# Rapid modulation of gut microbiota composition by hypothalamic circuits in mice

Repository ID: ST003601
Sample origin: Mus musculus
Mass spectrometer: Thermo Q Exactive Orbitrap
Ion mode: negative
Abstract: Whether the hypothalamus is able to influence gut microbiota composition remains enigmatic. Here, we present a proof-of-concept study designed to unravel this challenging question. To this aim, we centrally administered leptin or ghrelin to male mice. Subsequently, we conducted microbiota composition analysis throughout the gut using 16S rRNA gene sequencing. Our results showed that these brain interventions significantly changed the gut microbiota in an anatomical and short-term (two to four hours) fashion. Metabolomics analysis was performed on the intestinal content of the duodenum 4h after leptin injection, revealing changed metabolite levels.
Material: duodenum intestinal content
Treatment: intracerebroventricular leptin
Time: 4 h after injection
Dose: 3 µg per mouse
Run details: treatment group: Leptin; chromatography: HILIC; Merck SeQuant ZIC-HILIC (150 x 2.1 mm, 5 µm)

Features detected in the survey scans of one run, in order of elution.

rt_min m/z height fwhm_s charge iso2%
14.30 143.0361 3.1e4 39 - -
14.30 265.9502 3.1e4 23 - -
14.30 160.8980 2.5e4 16 - -
14.35 68.9957 4.3e5 22 - -
14.35 217.9922 1.2e5 48 - -
14.35 208.9352 1.2e5 48 - -
14.35 189.9324 1.0e5 55 - -
14.35 116.9299 7.4e4 58 - -
14.35 258.9155 7.3e4 29 - -
14.35 130.0633 6.0e4 48 - -
14.35 162.9835 5.6e4 54 - -
14.35 210.9321 4.9e4 35 - -
14.35 154.9294 4.8e4 51 - -
14.35 192.0344 4.8e4 45 - -
14.35 62.9853 3.8e4 51 - -
14.35 183.0051 3.5e4 38 - -
14.41 235.9538 4.1e5 45 - -
14.41 187.8617 3.0e5 32 - -
14.41 312.0949 3.0e5 263 1 -
14.41 162.8402 2.4e5 35 - -
14.41 160.8430 2.3e5 35 - -
14.41 121.0307 2.2e5 70 - -
14.41 338.1834 1.9e5 13 - -
14.41 189.8588 1.8e5 35 - -
14.41 180.9739 1.6e5 54 - -
14.41 218.9644 1.5e5 61 - -
14.41 144.0314 1.4e5 42 - -
14.41 146.0292 1.3e5 32 - -
14.41 119.9482 1.2e5 45 - -
14.41 91.0140 1.2e5 48 - -
14.41 157.0128 9.9e4 54 - -
14.41 102.9577 9.7e4 51 - -
14.41 214.8803 8.8e4 13 - -
14.41 74.0249 7.5e4 32 - -
14.41 160.0448 7.4e4 48 - -
14.41 135.9721 7.3e4 61 - -
14.41 164.8371 7.1e4 48 - -
14.41 164.9485 6.5e4 42 - -
14.41 160.0626 4.4e4 23 - -
14.41 240.9109 4.0e4 48 - -
